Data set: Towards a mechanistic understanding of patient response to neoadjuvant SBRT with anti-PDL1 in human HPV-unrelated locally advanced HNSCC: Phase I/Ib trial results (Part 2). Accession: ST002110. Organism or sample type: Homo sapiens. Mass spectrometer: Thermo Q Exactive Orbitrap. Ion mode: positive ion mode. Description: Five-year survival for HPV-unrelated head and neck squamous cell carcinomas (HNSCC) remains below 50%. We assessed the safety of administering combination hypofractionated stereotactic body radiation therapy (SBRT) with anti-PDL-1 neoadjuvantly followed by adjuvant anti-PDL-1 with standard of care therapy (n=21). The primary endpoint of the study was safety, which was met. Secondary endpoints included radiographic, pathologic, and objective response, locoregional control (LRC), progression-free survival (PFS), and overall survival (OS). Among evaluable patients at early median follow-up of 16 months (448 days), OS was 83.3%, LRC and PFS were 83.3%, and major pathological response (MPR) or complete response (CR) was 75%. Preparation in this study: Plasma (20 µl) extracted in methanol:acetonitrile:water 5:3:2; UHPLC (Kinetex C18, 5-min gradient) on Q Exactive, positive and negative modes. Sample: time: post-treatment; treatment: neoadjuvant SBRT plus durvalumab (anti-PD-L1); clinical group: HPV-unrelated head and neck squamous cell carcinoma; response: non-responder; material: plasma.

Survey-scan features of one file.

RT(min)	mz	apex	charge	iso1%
1.24	75.055	2.4e5	-	-
1.24	143.997	9.5e4	-	-
1.24	384.122	7.4e4	-	-
1.24	103.087	6.7e4	-	-
1.24	336.018	6.4e4	-	-
1.24	100.087	6.1e4	-	-
1.24	128.118	5.6e4	-	-
1.24	358.996	5.4e4	-	-
1.24	193.965	5.3e4	-	-
1.24	208.039	3.3e4	-	-
1.24	127.087	3.3e4	-	-
1.24	303.921	3.2e4	-	-
1.24	281.922	3.0e4	-	-
1.24	126.055	2.7e4	-	-
1.24	94.065	2.7e4	-	-
1.24	368.995	2.6e4	-	-
1.24	257.074	2.5e4	-	-
1.24	153.936	2.5e4	-	-
1.24	116.082	2.4e4	-	-
1.24	176.055	2.4e4	-	-
1.24	509.991	2.3e4	-	-
1.24	250.147	2.3e4	-	-
1.24	151.941	8.0e4	-	-
1.24	224.076	7.7e4	-	-
1.24	135.970	4.5e4	-	-
1.24	156.981	4.2e4	-	-
1.24	351.020	3.7e4	-	-
1.24	158.972	3.6e4	-	-
1.24	204.989	3.0e4	-	-
1.24	113.107	3.0e4	-	-
1.24	236.947	2.3e4	-	-
1.25	179.093	3.6e4	-	-
1.25	96.515	3.5e4	-	-
1.25	137.964	2.7e4	-	-
1.25	193.989	2.4e4	-	-
1.25	237.020	2.2e4	-	-
1.25	234.956	2.1e4	-	-
1.25	209.154	2.1e4	-	-
1.25	125.060	2.0e4	-	-
1.26	99.014	4.6e4	-	-
1.26	172.018	2.3e4	-	-
1.27	171.034	1.1e5	-	-
1.28	118.967	7.9e4	-	-
1.28	95.044	2.8e4	-	-
1.28	69.994	2.2e4	-	-
1.28	111.080	1.9e4	-	-
1.28	305.018	2.7e4	-	-
1.29	88.023	3.5e4	-	-
1.29	174.012	2.9e4	-	-
1.29	157.122	2.6e4	-	-
1.29	91.050	2.5e4	-	-
1.29	98.071	9.3e4	-	-
1.29	138.480	3.3e4	-	-
1.29	94.545	2.1e4	-	-
1.31	70.029	4.9e4	-	-
1.31	142.098	2.7e4	-	-
1.31	152.036	2.1e4	-	-
1.32	373.160	1.1e5	-	-
1.32	345.129	7.6e4	-	-
1.32	99.014	4.4e4	-	-
1.32	328.102	2.8e4	-	-
1.32	151.061	2.3e4	-	-
1.32	214.988	1.9e4	-	-
1.33	112.520	7.3e4	-	-
1.33	201.972	3.0e4	-	-
1.33	129.055	2.7e4	-	-
1.33	204.967	1.9e4	-	-
1.34	111.092	5.4e4	-	-
1.34	119.014	2.7e4	-	-
1.34	99.055	7.6e4	-	-
1.34	138.980	2.6e4	-	-
1.34	112.076	2.4e4	-	-
1.34	200.996	2.3e4	-	-
1.34	127.112	2.0e4	-	-
1.34	145.097	1.8e4	-	-
1.35	148.018	1.4e5	-	-
1.35	133.975	9.8e4	-	-
1.35	117.066	5.0e4	-	-
1.35	83.536	2.3e4	-	-
1.35	198.978	1.9e4	-	-
1.36	252.943	2.5e4	-	-
1.36	389.988	2.2e4	-	-
1.36	101.011	2.2e4	-	-
1.36	135.925	2.1e4	-	-
1.37	109.515	1.0e5	-	-
1.37	88.503	5.2e4	-	-
1.37	77.999	2.6e4	-	-
1.38	117.970	1.4e5	-	-
1.38	152.939	9.5e4	-	-
1.38	163.965	6.2e4	-	-
1.38	149.940	5.9e4	-	-
1.38	151.950	4.4e4	-	-
1.38	86.084	3.5e4	-	-
1.38	154.936	3.3e4	-	-
1.38	359.007	3.0e4	-	-
1.38	117.980	2.3e4	-	-
1.38	155.070	2.2e4	-	-
1.38	324.882	1.8e4	-	-
1.39	162.967	4.1e5	-	-
1.39	199.029	1.0e5	-	-
1.39	176.013	9.9e4	-	-
1.39	194.975	6.4e4	-	-
1.39	136.062	4.1e4	-	-
1.39	357.008	4.0e4	-	-
1.39	181.993	2.9e4	-	-
1.39	171.138	2.4e4	-	-
1.39	114.971	2.3e4	-	-
1.39	193.999	2.1e4	-	-
1.39	326.937	1.9e4	-	-
1.39	170.117	1.9e4	-	-
1.39	129.091	1.8e4	-	-
1.39	108.517	2.4e5	-	-
1.39	120.024	2.1e5	-	-
1.39	127.972	4.9e4	-	-
1.39	137.964	2.6e4	-	-
1.39	172.169	2.1e4	-	-
1.39	185.154	2.0e4	-	-
1.40	190.979	1.7e5	-	-
1.40	131.974	1.6e5	-	-
1.40	130.966	1.2e5	-	-
1.40	192.976	1.0e5	-	-
1.40	134.928	6.6e4	-	-
1.40	99.014	4.9e4	-	-
1.40	153.948	3.3e4	-	-
1.40	167.963	3.2e4	-	-
1.40	108.067	2.4e4	-	-
1.40	157.122	2.3e4	-	-
1.40	136.925	1.9e4	-	-
1.41	126.972	4.4e5	-	-
1.41	134.972	2.8e5	-	-
1.41	159.969	1.7e5	-	-
1.41	162.998	1.7e5	-	-
1.41	161.969	1.6e5	-	-
1.41	190.993	1.2e5	-	-
1.41	153.998	9.1e4	-	-
1.41	149.953	8.2e4	-	-
1.41	174.953	7.1e4	-	-
1.41	167.977	6.4e4	-	-
1.41	180.950	4.2e4	-	-
1.41	115.954	3.9e4	-	-
1.41	153.033	3.1e4	-	-
1.41	208.039	2.6e4	-	-
1.41	125.060	2.6e4	-	-
1.41	234.956	2.3e4	-	-
1.41	235.169	2.3e4	-	-
1.41	183.138	2.1e4	-	-
1.41	172.018	2.1e4	-	-
1.41	85.040	1.9e4	-	-
1.41	232.154	1.8e4	-	-
1.41	252.943	1.8e4	-	-
1.41	116.972	1.8e5	-	-
1.41	131.930	5.3e4	-	-
1.41	182.948	3.6e4	-	-
1.41	166.004	2.0e4	-	-
1.42	323.885	2.2e4	-	-
1.42	332.140	1.9e4	-	-
1.42	204.967	2.1e4	-	-
1.42	241.216	2.0e4	-	-
1.43	101.012	3.1e4	-	-
1.43	236.947	2.2e4	-	-
1.44	385.992	2.2e4	-	-
1.44	172.956	3.6e5	-	-
1.44	138.986	8.7e4	-	-
1.44	128.019	4.3e4	-	-
1.44	237.945	3.0e4	-	-
1.44	235.180	1.8e4	-	-
1.45	141.959	4.4e5	-	-
1.45	200.972	4.1e5	-	-
1.45	170.961	2.7e4	-	-
1.45	153.936	2.3e4	-	-
1.45	197.153	2.3e4	-	-
1.45	124.097	2.1e4	-	-
1.45	143.959	1.6e5	-	-
1.45	148.977	9.9e4	-	-
1.45	122.547	8.8e4	-	-
1.45	148.097	6.8e4	-	-
1.45	141.979	5.9e4	-	-
1.45	99.014	5.8e4	-	-
1.45	159.113	3.7e4	-	-
1.45	220.051	3.4e4	-	-
1.45	101.096	3.3e4	-	-
1.45	135.117	2.3e4	-	-
1.45	91.054	2.0e4	-	-
1.46	70.492	2.4e4	-	-
1.46	205.045	2.2e4	-	-
1.47	101.011	2.7e4	-	-
1.47	138.980	2.6e4	-	-
1.48	92.071	4.1e4	-	-
1.48	196.045	2.5e4	-	-
1.48	116.524	2.5e4	-	-
1.48	97.065	2.4e4	-	-
1.48	159.006	2.2e4	-	-
1.48	114.971	2.0e4	-	-
1.48	241.216	1.9e4	-	-
1.48	116.966	3.6e4	-	-
1.49	149.060	5.9e4	-	-
1.49	125.060	2.1e4	-	-
1.49	115.039	2.0e4	-	-
1.50	209.092	9.9e4	-	-
1.50	127.123	4.1e4	-	-
1.50	139.963	2.6e4	-	-
1.50	176.128	2.6e4	-	-
1.50	93.070	2.2e4	-	-
1.50	129.055	2.2e4	-	-
1.51	88.023	2.3e4	-	-
1.52	224.039	2.9e4	-	-
1.52	83.536	2.7e4	-	-
1.52	145.134	1.0e5	-	-
1.52	164.136	8.4e4	-	-
1.52	144.138	7.6e4	-	-
1.52	103.054	3.6e4	-	-
1.52	118.065	3.4e4	-	-
1.52	146.081	2.8e4	-	-
1.52	130.123	2.8e4	-	-
1.52	214.988	2.5e4	-	-
1.52	323.885	2.3e4	-	-
1.52	76.076	2.3e4	-	-
1.53	182.029	2.8e5	-	-
1.53	210.024	1.0e5	-	-
1.53	145.954	7.6e4	-	-
1.53	99.014	5.9e4	-	-
1.53	162.149	5.8e4	-	-
1.53	155.974	4.6e4	-	-
1.53	111.968	4.4e4	-	-
1.53	160.133	3.6e4	-	-
1.53	223.080	3.4e4	-	-
1.53	180.034	3.2e4	-	-
1.53	250.075	3.0e4	-	-
1.53	139.087	3.0e4	-	-
1.53	131.049	2.9e4	-	-
1.53	192.065	2.9e4	-	-
1.53	201.972	2.6e4	-	-
1.53	157.097	2.3e4	-	-
1.53	110.060	2.2e4	-	-
1.53	371.000	2.0e4	-	-
1.53	147.113	2.0e4	-	-
1.53	117.102	6.3e4	-	-
1.54	86.096	3.2e5	-	-
1.54	104.107	2.8e5	-	-
1.54	229.055	4.1e4	-	-
1.54	132.035	3.8e4	-	-
1.54	226.073	2.3e4	-	-
1.54	115.095	2.1e4	-	-
1.54	91.054	2.0e4	-	-
1.55	266.086	2.5e4	-	-
1.56	251.074	2.3e4	-	-
1.56	187.931	2.1e4	-	-
1.57	79.021	3.4e5	-	-
1.57	122.059	3.1e4	-	-
1.57	137.079	2.6e4	-	-
1.57	241.216	2.2e4	-	-
1.57	205.045	2.0e4	-	-
1.58	211.136	3.5e4	-	-
1.58	333.914	3.3e4	-	-
1.58	191.956	2.3e4	-	-
1.58	102.536	2.2e4	-	-
1.58	659.834	7.9e4	-	-
1.58	236.074	5.9e4	-	-
1.58	200.996	3.4e4	-	-
1.58	159.084	3.2e4	-	-
1.58	153.033	2.3e4	-	-
1.58	220.118	2.2e4	-	-
1.58	200.012	2.1e4	-	-
1.58	403.968	2.1e4	-	-
1.59	224.076	2.8e5	-	-
1.59	252.071	2.7e5	-	-
1.59	100.967	1.0e5	-	-
1.59	124.039	3.5e4	-	-
1.59	112.076	2.3e4	-	-
1.60	222.081	3.8e4	-	-
1.60	101.011	3.5e4	-	-
1.61	96.515	2.4e4	-	-
1.61	197.153	2.6e4	-	-
1.61	110.060	2.4e4	-	-
1.62	165.031	8.6e4	-	-
1.62	201.972	2.7e4	-	-
1.62	139.963	2.6e4	-	-
1.62	101.012	2.6e4	-	-
1.62	179.093	1.7e4	-	-
1.62	194.096	5.1e4	-	-
1.62	132.035	3.3e4	-	-
1.62	234.133	3.0e4	-	-
1.62	204.989	2.9e4	-	-
1.62	191.956	2.9e4	-	-
1.62	162.112	2.8e4	-	-
1.62	129.054	2.4e4	-	-
1.62	185.154	2.4e4	-	-
1.62	195.138	2.4e4	-	-
1.62	194.975	2.3e4	-	-
1.62	136.925	2.2e4	-	-
1.62	114.971	2.2e4	-	-
1.62	213.185	2.1e4	-	-
1.63	123.080	2.7e4	-	-
1.64	235.169	2.3e4	-	-
1.65	125.060	2.3e4	-	-
1.65	127.112	2.1e4	-	-
1.66	291.950	4.6e4	-	-
1.66	166.004	2.5e4	-	-
1.66	204.123	2.5e4	-	-
1.66	173.117	2.4e4	-	-
1.66	175.024	2.3e4	-	-
1.66	96.961	1.9e4	-	-
1.68	88.112	1.9e5	-	-
1.68	324.217	1.8e5	-	-
1.68	125.071	1.2e5	-	-
1.68	176.972	1.2e5	-	-
1.68	99.044	1.0e5	-	-
1.68	189.959	7.0e4	-	-
1.68	127.967	4.7e4	-	-
1.68	156.966	4.2e4	-	-
1.68	118.978	3.7e4	-	-
1.68	305.017	3.3e4	-	-
1.68	187.931	3.3e4	-	-
1.68	202.974	3.1e4	-	-
1.68	201.972	3.0e4	-	-
1.68	153.033	3.0e4	-	-
1.68	147.029	2.9e4	-	-
1.68	214.988	2.9e4	-	-
1.68	139.050	2.3e4	-	-
1.68	489.958	2.2e4	-	-
1.69	242.982	2.3e5	-	-
1.69	186.956	2.1e5	-	-
1.69	252.943	2.8e4	-	-
1.69	175.013	2.4e4	-	-
1.69	241.216	2.4e4	-	-
1.69	127.087	2.4e4	-	-
1.69	137.079	2.3e4	-	-
1.69	140.951	1.0e5	-	-
1.69	138.980	2.8e4	-	-
1.70	128.951	3.8e5	-	-
1.70	122.096	3.4e5	-	-
1.70	171.993	3.2e5	-	-
1.70	290.159	2.2e5	-	-
1.70	169.977	1.7e5	-	-
1.70	247.166	1.3e5	-	-
1.70	132.957	1.3e5	-	-
1.70	227.983	1.0e5	-	-
1.70	129.102	8.1e4	-	-
1.70	222.112	3.6e4	-	-
1.70	101.012	3.2e4	-	-
1.70	227.200	2.7e4	-	-
1.70	230.982	2.6e4	-	-
1.70	137.964	2.4e4	-	-
1.71	117.959	2.2e5	-	-
1.71	151.097	1.5e5	-	-
1.71	388.093	8.4e4	-	-
1.71	99.014	5.2e4	-	-
1.71	173.078	3.7e4	-	-
1.71	220.118	2.3e5	-	-
1.71	111.984	1.7e5	-	-
1.71	710.078	1.6e5	-	-
1.71	281.113	1.6e5	-	-
1.71	621.319	1.1e5	-	-
1.71	231.084	6.9e4	-	-
1.71	83.085	3.6e4	-	-
1.72	153.139	4.3e5	-	-
1.72	195.123	2.7e5	-	-
1.72	192.138	1.1e5	-	-
1.72	827.923	9.4e4	-	-
1.72	166.086	8.3e4	-	-
1.72	120.081	4.4e4	-	-
1.72	389.988	4.3e4	-	-
1.72	189.980	3.8e5	-	-
1.72	145.979	2.8e5	-	-
1.72	125.107	2.6e5	-	-
1.72	240.078	2.6e5	-	-
1.72	318.170	2.5e5	-	-
1.72	178.991	2.3e5	-	-
1.72	232.027	2.1e5	-	-
1.72	191.978	1.6e5	-	-
1.72	208.133	1.5e5	-	-
1.72	147.977	1.3e5	-	-
1.72	148.953	1.2e5	-	-
1.72	125.972	1.1e5	-	-
1.72	203.994	7.6e4	-	-
1.72	168.999	6.9e4	-	-
1.72	97.514	5.9e4	-	-
1.72	157.084	5.8e4	-	-
1.72	94.065	4.0e4	-	-
1.73	276.180	4.0e5	-	-
1.73	95.085	3.6e5	-	-
1.73	150.128	3.4e5	-	-
1.73	137.987	3.2e5	-	-
1.73	130.065	3.1e5	-	-
1.73	136.112	2.6e5	-	-
1.73	121.028	2.1e5	-	-
1.73	219.043	2.0e5	-	-
1.73	143.118	2.0e5	-	-
1.73	150.996	1.8e5	-	-
1.73	143.073	1.7e5	-	-
1.73	89.060	1.5e5	-	-
1.73	165.983	1.0e5	-	-
1.73	153.091	9.3e4	-	-
1.73	196.060	9.0e4	-	-
1.73	166.991	7.9e4	-	-
1.73	356.009	7.9e4	-	-
1.73	631.803	6.2e4	-	-
1.73	208.191	6.2e4	-	-
1.73	219.976	6.1e4	-	-
1.73	151.112	5.6e4	-	-
